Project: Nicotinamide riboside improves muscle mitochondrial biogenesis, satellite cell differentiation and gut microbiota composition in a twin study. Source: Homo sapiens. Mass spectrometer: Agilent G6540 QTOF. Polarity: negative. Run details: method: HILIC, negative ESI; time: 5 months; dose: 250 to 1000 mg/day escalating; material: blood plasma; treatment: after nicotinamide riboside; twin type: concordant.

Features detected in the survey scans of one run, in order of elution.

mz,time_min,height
574.998,2.34,9.9e2
666.998,2.34,8.6e2
647.003,2.35,9.7e2
366.993,2.35,9.0e2
404.990,2.35,8.9e2
430.999,2.35,8.2e2
183.014,2.36,9.5e2
348.993,2.36,8.8e2
562.999,2.36,8.6e2
688.995,2.37,1.1e3
330.999,2.37,9.5e2
389.002,2.37,8.9e2
521.000,2.37,8.9e2
696.993,2.37,8.5e2
783.006,2.37,8.5e2
312.989,2.37,8.3e2
362.994,2.37,8.1e2
394.992,2.38,1.1e3
250.996,2.38,1.1e3
607.001,2.38,9.9e2
715.005,2.38,9.4e2
464.997,2.39,1.1e3
634.996,2.39,9.5e2
354.989,2.39,9.0e2
531.006,2.39,8.9e2
608.997,2.39,8.8e2
412.994,2.39,8.4e2
535.000,2.40,8.6e2
450.986,2.40,8.4e2
481.004,2.40,8.3e2
488.996,2.41,1.2e3
476.993,2.41,1.0e3
524.999,2.41,9.0e2
564.998,2.42,1.3e3
456.994,2.42,1.2e3
618.998,2.42,1.1e3
498.998,2.43,1.1e3
468.989,2.43,9.5e2
344.987,2.43,8.0e2
366.988,2.44,1.0e3
248.961,2.44,9.3e2
822.998,2.44,8.4e2
386.993,2.45,1.3e3
474.990,2.45,9.4e2
606.997,2.45,9.1e2
588.995,2.45,9.1e2
654.999,2.45,8.5e2
450.994,2.46,1.1e3
518.996,2.46,1.1e3
733.005,2.46,9.7e2
725.001,2.46,8.8e2
587.005,2.46,8.7e2
342.993,2.46,8.5e2
380.992,2.47,1.2e3
436.998,2.47,1.2e3
474.999,2.47,1.2e3
673.000,2.47,1.1e3
623.003,2.47,1.1e3
426.991,2.47,9.6e2
602.999,2.47,9.5e2
371.000,2.48,1.0e3
590.996,2.48,1.0e3
318.990,2.48,9.8e2
622.996,2.48,9.2e2
829.007,2.48,8.4e2
522.999,2.49,1.2e3
648.997,2.49,1.2e3
452.998,2.49,1.2e3
406.996,2.49,1.2e3
613.000,2.49,1.1e3
466.996,2.49,1.0e3
579.000,2.49,9.7e2
388.999,2.49,9.7e2
532.999,2.49,9.5e2
625.000,2.49,9.1e2
616.991,2.49,8.9e2
492.997,2.49,8.8e2
250.993,2.49,8.7e2
747.011,2.49,8.5e2
558.995,2.49,8.4e2
552.995,2.49,8.3e2
398.992,2.50,1.3e3
500.996,2.50,1.2e3
529.003,2.50,1.2e3
885.548,2.50,1.2e3
368.992,2.50,1.1e3
201.036,2.50,1.1e3
332.997,2.50,1.0e3
414.997,2.50,9.6e2
228.991,2.50,9.6e2
664.995,2.50,9.4e2
378.994,2.50,9.4e2
681.001,2.50,9.2e2
753.010,2.50,8.6e2
731.003,2.50,8.3e2
516.998,2.51,1.3e3
306.999,2.51,1.1e3
546.994,2.51,1.1e3
448.996,2.51,1.1e3
334.993,2.51,1.0e3
701.004,2.51,9.5e2
549.000,2.51,8.9e2
721.001,2.51,8.8e2
288.998,2.51,8.8e2
322.990,2.51,8.7e2
611.000,2.51,8.6e2
725.005,2.51,8.4e2
286.990,2.51,8.4e2
192.990,2.51,8.0e2
505.000,2.52,1.2e3
502.993,2.52,1.2e3
458.990,2.52,1.2e3
382.996,2.52,1.1e3
324.993,2.52,1.1e3
434.994,2.52,1.1e3
572.998,2.52,1.1e3
544.992,2.52,1.0e3
484.997,2.52,1.0e3
534.997,2.52,1.0e3
298.995,2.52,1.0e3
468.995,2.52,9.7e2
520.995,2.52,9.2e2
696.997,2.52,9.0e2
366.997,2.52,8.8e2
682.999,2.52,8.2e2
570.992,2.52,8.2e2
687.003,2.52,8.0e2
408.993,2.53,1.3e3
545.001,2.53,1.1e3
384.996,2.53,1.0e3
646.999,2.53,1.0e3
519.001,2.53,1.0e3
569.006,2.53,9.7e2
505.007,2.53,9.1e2
600.993,2.53,9.0e2
661.000,2.53,8.7e2
797.001,2.53,8.6e2
636.998,2.54,1.2e3
598.999,2.54,1.1e3
614.998,2.54,1.0e3
631.002,2.54,9.9e2
536.997,2.54,9.7e2
464.994,2.54,9.6e2
592.997,2.54,9.5e2
360.991,2.54,9.4e2
530.997,2.54,8.8e2
793.003,2.54,8.8e2
809.011,2.54,8.5e2
440.995,2.55,1.3e3
338.994,2.55,1.3e3
494.993,2.55,1.3e3
300.994,2.55,1.1e3
617.000,2.55,1.1e3
394.989,2.55,1.1e3
745.001,2.55,9.7e2
711.006,2.55,9.0e2
418.992,2.55,9.0e2
483.000,2.55,8.9e2
594.999,2.55,8.7e2
649.004,2.55,8.4e2
388.994,2.56,1.0e3
699.007,2.56,9.1e2
438.990,2.57,1.0e3
346.993,2.57,9.6e2
438.998,2.58,1.2e3
236.978,2.58,1.1e3
723.003,2.58,8.8e2
478.996,2.58,8.5e2
480.997,2.60,8.9e2
684.997,2.60,8.7e2
843.005,2.60,8.5e2
230.988,2.60,8.2e2
226.993,2.61,1.0e3
580.999,2.61,9.4e2
574.993,2.61,9.1e2
659.001,2.61,9.1e2
692.999,2.61,8.5e2
428.994,2.61,8.5e2
314.990,2.62,1.2e3
689.003,2.62,1.0e3
410.993,2.62,9.4e2
258.997,2.62,9.0e2
426.989,2.62,9.0e2
322.995,2.63,1.1e3
540.996,2.63,9.6e2
559.000,2.63,8.7e2
578.992,2.63,8.2e2
470.995,2.64,1.0e3
651.007,2.64,1.0e3
755.001,2.64,8.6e2
514.999,2.65,1.3e3
424.997,2.65,9.9e2
503.000,2.65,9.8e2
340.997,2.65,8.9e2
344.987,2.66,1.1e3
296.996,2.66,9.8e2
737.002,2.66,9.7e2
556.995,2.66,9.5e2
592.992,2.66,8.6e2
606.996,2.66,8.1e2
